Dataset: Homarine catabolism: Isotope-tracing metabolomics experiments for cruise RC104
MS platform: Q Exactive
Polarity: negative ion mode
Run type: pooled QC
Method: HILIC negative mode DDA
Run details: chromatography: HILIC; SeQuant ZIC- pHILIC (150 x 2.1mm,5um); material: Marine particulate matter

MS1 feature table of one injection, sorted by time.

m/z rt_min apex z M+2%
61.998 10.17 3.3e4 - -
118.000 10.17 3.0e4 - -
116.024 10.17 3.0e4 - -
202.073 10.17 2.9e4 - -
119.024 10.17 2.3e4 - -
149.046 10.17 2.2e4 - -
138.030 10.17 2.0e4 - -
156.990 10.17 1.9e4 - -
160.051 10.17 1.6e4 - -
96.055 10.17 1.5e4 - -
172.957 10.17 1.4e4 - -
158.046 10.17 1.3e4 - -
108.055 10.17 1.3e4 - -
101.023 10.17 1.2e4 - -
214.936 10.19 6.9e4 - -
131.035 10.19 6.1e4 - -
244.082 10.19 4.7e4 - -
156.004 10.19 3.2e4 - -
135.894 10.19 2.4e4 - -
90.008 10.19 2.2e4 - -
216.933 10.19 2.1e4 - -
189.077 10.19 1.8e4 - -
110.023 10.19 1.3e4 - -
212.939 10.21 7.9e4 - -
154.993 10.21 5.8e4 - -
159.066 10.21 3.6e4 - -
134.071 10.21 1.5e4 - -
172.910 10.21 1.4e4 - -
172.062 10.21 1.4e4 - -
160.061 10.21 1.2e4 - -
254.938 10.23 2.0e4 - -
61.115 10.25 9.4e4 - -
133.051 10.25 5.2e4 - -
116.003 10.25 5.0e4 - -
68.013 10.25 4.5e4 - -
93.008 10.25 3.6e4 - -
133.039 10.25 1.7e4 - -
123.019 10.25 1.5e4 - -
61.036 10.27 4.6e4 - -
158.846 10.27 2.0e4 - -
164.038 10.27 1.6e4 - -
166.061 10.27 1.4e4 - -
96.921 10.31 8.2e4 - -
184.006 10.31 4.2e4 - -
87.007 10.31 3.5e4 - -
97.215 10.31 2.0e4 - -
96.722 10.31 2.0e4 - -
232.924 10.31 1.7e4 - -
185.949 10.31 1.7e4 - -
170.881 10.31 1.5e4 - -
96.976 10.36 3.9e4 - -
132.953 10.36 1.8e4 - -
130.995 10.36 1.4e4 - -
100.003 10.36 1.4e4 - -
116.003 10.38 6.2e4 - -
125.945 10.38 6.0e4 - -
108.918 10.38 4.7e4 - -
171.831 10.38 3.0e4 - -
270.111 10.38 2.4e4 - -
328.168 10.38 1.6e4 - -
169.006 10.38 1.2e4 - -
108.901 10.42 4.9e4 - -
163.027 10.42 2.6e4 - -
306.088 10.42 1.2e4 - -
87.007 10.44 4.4e4 - -
91.965 10.44 2.6e4 - -
159.076 10.44 2.6e4 - -
166.834 10.44 2.2e4 - -
250.976 10.44 1.3e4 - -
171.003 10.44 1.2e4 - -
177.039 10.46 5.5e4 - -
127.942 10.46 3.1e4 - -
460.992 10.46 1.7e4 - -
123.948 10.48 6.4e4 - -
118.000 10.48 4.9e4 - -
197.972 10.48 3.5e4 - -
248.979 10.48 2.0e4 - -
464.985 10.48 1.4e4 - -
303.979 10.48 1.3e4 - -
195.975 10.50 6.8e4 - -
116.003 10.50 6.7e4 - -
144.969 10.50 5.8e4 - -
130.896 10.50 2.7e4 - -
462.989 10.50 2.4e4 - -
110.916 10.50 1.9e4 - -
224.007 10.50 1.3e4 - -
193.978 10.53 4.7e4 - -
106.921 10.53 4.7e4 - -
130.956 10.55 3.7e4 - -
149.044 10.55 3.1e4 - -
99.019 10.55 2.5e4 - -
194.803 10.55 1.3e4 - -
250.048 10.57 5.7e4 - -
148.050 10.57 5.4e4 - -
116.034 10.57 2.7e4 - -
116.916 10.57 2.7e4 - -
130.050 10.57 2.5e4 - -
128.998 10.57 2.5e4 - -
166.081 10.57 1.3e4 - -
110.898 10.59 4.3e4 - -
96.722 10.59 2.2e4 - -
152.045 10.59 1.8e4 - -
119.034 10.59 1.7e4 - -
160.843 10.59 1.7e4 - -
210.059 10.59 1.2e4 - -
212.237 10.59 1.2e4 - -
145.051 10.60 8.8e4 - -
134.035 10.60 5.2e4 - -
219.045 10.60 3.8e4 - -
159.066 10.60 3.3e4 - -
136.032 10.60 1.5e4 - -
202.073 10.60 1.4e4 - -
107.024 10.63 4.3e4 - -
93.008 10.63 4.0e4 - -
66.008 10.63 2.6e4 - -
249.055 10.63 2.2e4 - -
80.024 10.63 1.9e4 - -
125.034 10.63 1.7e4 - -
138.018 10.63 1.5e4 - -
328.168 10.63 1.4e4 - -
129.054 10.63 1.3e4 - -
96.921 10.65 9.2e4 - -
112.984 10.65 5.1e4 - -
171.831 10.67 4.0e4 - -
96.986 10.67 3.0e4 - -
132.029 10.67 2.1e4 - -
63.999 10.67 2.0e4 - -
159.066 10.71 4.2e4 - -
99.019 10.71 3.0e4 - -
90.008 10.71 2.6e4 - -
108.019 10.71 2.4e4 - -
144.056 10.71 2.3e4 - -
181.071 10.71 2.2e4 - -
121.039 10.71 1.9e4 - -
204.825 10.71 1.6e4 - -
138.859 10.71 1.5e4 - -
277.093 10.71 1.5e4 - -
173.081 10.71 1.4e4 - -
177.077 10.71 1.4e4 - -
246.109 10.73 1.6e4 - -
96.976 10.76 3.4e4 - -
123.663 10.76 1.3e4 - -
130.040 10.78 7.2e4 - -
63.991 10.78 6.7e4 - -
120.055 10.78 6.3e4 - -
164.838 10.78 5.6e4 - -
186.078 10.78 3.3e4 - -
96.951 10.78 2.9e4 - -
115.920 10.78 2.6e4 - -
112.998 10.78 2.3e4 - -
189.077 10.78 1.4e4 - -
89.013 10.78 1.2e4 - -
105.018 10.79 3.9e4 - -
102.018 10.79 2.8e4 - -
96.722 10.79 2.1e4 - -
97.216 10.79 2.1e4 - -
187.061 10.79 1.8e4 - -
168.884 10.79 1.6e4 - -
100.003 10.79 1.4e4 - -
116.003 10.82 5.5e4 - -
96.951 10.82 2.8e4 - -
155.020 10.82 1.7e4 - -
258.921 10.82 1.5e4 - -
340.963 10.84 2.3e4 - -
136.032 10.84 1.6e4 - -
168.831 10.84 1.5e4 - -
167.078 10.86 7.4e4 - -
148.112 10.86 1.9e4 - -
173.828 10.86 1.6e4 - -
209.948 10.86 1.4e4 - -
171.914 10.88 2.2e4 - -
173.044 10.88 1.4e4 - -
62.984 10.90 3.6e4 - -
97.018 10.90 3.3e4 - -
96.959 10.90 2.4e4 - -
62.013 10.90 1.9e4 - -
155.865 10.90 1.3e4 - -
160.060 10.92 3.0e4 - -
174.828 10.92 1.5e4 - -
101.023 10.92 1.5e4 - -
180.859 10.92 1.5e4 - -
140.918 10.92 1.3e4 - -
61.017 10.94 9.1e4 - -
96.918 10.94 4.8e4 - -
338.966 10.94 3.7e4 - -
157.061 10.94 3.5e4 - -
96.986 10.94 3.2e4 - -
61.961 10.94 2.6e4 - -
211.912 10.94 2.5e4 - -
396.911 10.94 2.2e4 - -
130.809 10.94 1.6e4 - -
228.069 10.94 1.4e4 - -
130.916 10.94 1.2e4 - -
92.024 10.95 7.5e4 - -
398.909 10.95 4.1e4 - -
136.880 10.95 3.3e4 - -
273.120 10.95 1.9e4 - -
212.236 10.95 1.8e4 - -
238.792 10.95 1.4e4 - -
118.950 10.95 1.3e4 - -
